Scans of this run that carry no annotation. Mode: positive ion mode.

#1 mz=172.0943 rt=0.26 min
# mz,Relative intensity
71.929,52
89.071,39
89.940,180
91.902,36
99.003,53
107.950,125
110.113,35
122.019,332
125.961,254
128.951,51
130.967,315
132.004,93
148.977,1000
149.940,66
149.979,45
150.014,637
172.095,610

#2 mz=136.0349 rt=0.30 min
# mz,Relative intensity
88.076,37
97.008,101
99.003,150
104.008,37
113.019,375
122.019,1000
136.035,284

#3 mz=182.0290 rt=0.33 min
# mz,Relative intensity
80.945,44
84.960,39
113.964,292
116.966,118
118.967,31
130.982,221
131.974,137
144.998,130
155.975,37
156.998,114
158.017,41
159.013,1000
159.969,58
160.014,53
175.007,30
176.980,60

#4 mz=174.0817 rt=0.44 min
# mz,Relative intensity
99.003,118
122.019,478
150.014,716
151.017,165
174.081,1000

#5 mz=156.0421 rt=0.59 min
# mz,Relative intensity
56.965,44
62.012,30
72.937,525
73.938,63
74.097,181
74.938,94
90.948,150
108.959,35
113.964,683
114.966,131
115.964,240
130.063,98
131.974,229
132.977,44
133.974,88
156.042,1000

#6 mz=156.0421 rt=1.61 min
# mz,Relative intensity
72.937,349
74.097,160
74.938,125
84.065,35
90.948,137
113.964,555
114.966,51
115.964,252
130.063,115
131.975,182
133.949,42
133.974,63
156.042,1000

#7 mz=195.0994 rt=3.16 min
# mz,Relative intensity
58.066,354
72.937,90
84.960,63
107.049,44
113.964,401
131.974,183
135.044,1000
136.047,177
138.066,39
172.952,70
195.100,88

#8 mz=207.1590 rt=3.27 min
# mz,Relative intensity
84.960,1000
102.970,123
119.095,57
125.986,214
128.856,51
143.997,284
144.189,60
149.060,75
165.948,52
184.969,68
202.961,69

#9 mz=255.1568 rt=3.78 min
# mz,Relative intensity
74.090,43
84.960,135
99.956,55
176.939,49
186.923,60
204.933,78
214.918,64
218.947,55
232.927,134
233.262,64
255.157,1000

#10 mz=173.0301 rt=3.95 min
# mz,Relative intensity
99.003,112
122.019,609
125.961,41
130.966,67
132.003,153
148.977,242
149.940,46
150.014,1000
173.030,31

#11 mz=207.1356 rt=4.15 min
# mz,Relative intensity
77.017,41
84.960,1000
91.869,47
102.970,179
114.934,45
115.964,90
120.980,71
125.986,142
143.997,406
149.060,82
171.839,47
207.136,205

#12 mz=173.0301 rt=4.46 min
# mz,Relative intensity
99.003,107
107.950,30
122.019,717
125.961,34
130.967,56
132.004,152
148.977,142
149.940,36
150.014,1000

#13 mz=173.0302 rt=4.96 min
# mz,Relative intensity
99.003,101
122.019,654
130.966,64
132.003,182
148.977,144
149.940,41
150.014,1000

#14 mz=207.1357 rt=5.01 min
# mz,Relative intensity
53.908,35
54.083,39
63.077,41
84.960,1000
96.086,41
102.970,171
115.964,122
119.981,45
125.986,180
143.997,257
149.060,88
155.119,43
207.136,135

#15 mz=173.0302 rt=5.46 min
# mz,Relative intensity
99.003,119
122.019,609
132.003,176
148.977,82
149.940,58
150.014,1000

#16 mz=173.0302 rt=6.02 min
# mz,Relative intensity
99.003,128
100.024,30
104.009,31
122.019,671
132.003,167
148.977,62
149.941,65
150.014,1000

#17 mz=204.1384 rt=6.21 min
# mz,Relative intensity
84.960,110
113.964,588
131.974,236
204.138,1000

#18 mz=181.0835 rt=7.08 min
# mz,Relative intensity
56.965,374
57.935,51
74.097,48
97.991,149
98.961,60
113.963,31
116.002,62
116.972,1000
117.970,114
123.042,87
123.080,45
139.988,266
140.068,258

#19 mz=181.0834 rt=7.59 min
# mz,Relative intensity
56.965,256
57.935,45
97.991,103
98.961,68
116.972,1000
117.970,105
123.042,78
123.080,43
139.988,351
140.068,331
149.960,41
181.084,66

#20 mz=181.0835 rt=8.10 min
# mz,Relative intensity
56.965,108
57.935,55
74.096,70
95.098,42
97.992,46
98.961,73
113.964,46
115.899,40
116.972,1000
117.969,62
121.101,47
123.042,98
139.988,338
140.068,379
140.079,54
141.072,42
151.925,38
181.083,63

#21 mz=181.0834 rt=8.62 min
# mz,Relative intensity
51.080,53
57.935,57
80.002,55
116.972,1000
123.041,108
138.091,74
139.988,319
140.068,418
181.083,90

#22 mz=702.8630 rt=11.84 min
# mz,Relative intensity
90.977,531
91.867,38
158.964,667
226.951,1000
362.926,122
513.036,31

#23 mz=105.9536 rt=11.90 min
# mz,Relative intensity
60.987,41
64.928,1000
65.026,55
78.997,122
89.011,32
97.008,587
99.003,86

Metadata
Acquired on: Q Exactive
Method: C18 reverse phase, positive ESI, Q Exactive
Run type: standard
Dataset: ONR Primary Bile acids
Tags: GNPS, Metabolomics, Bile acids
Accession: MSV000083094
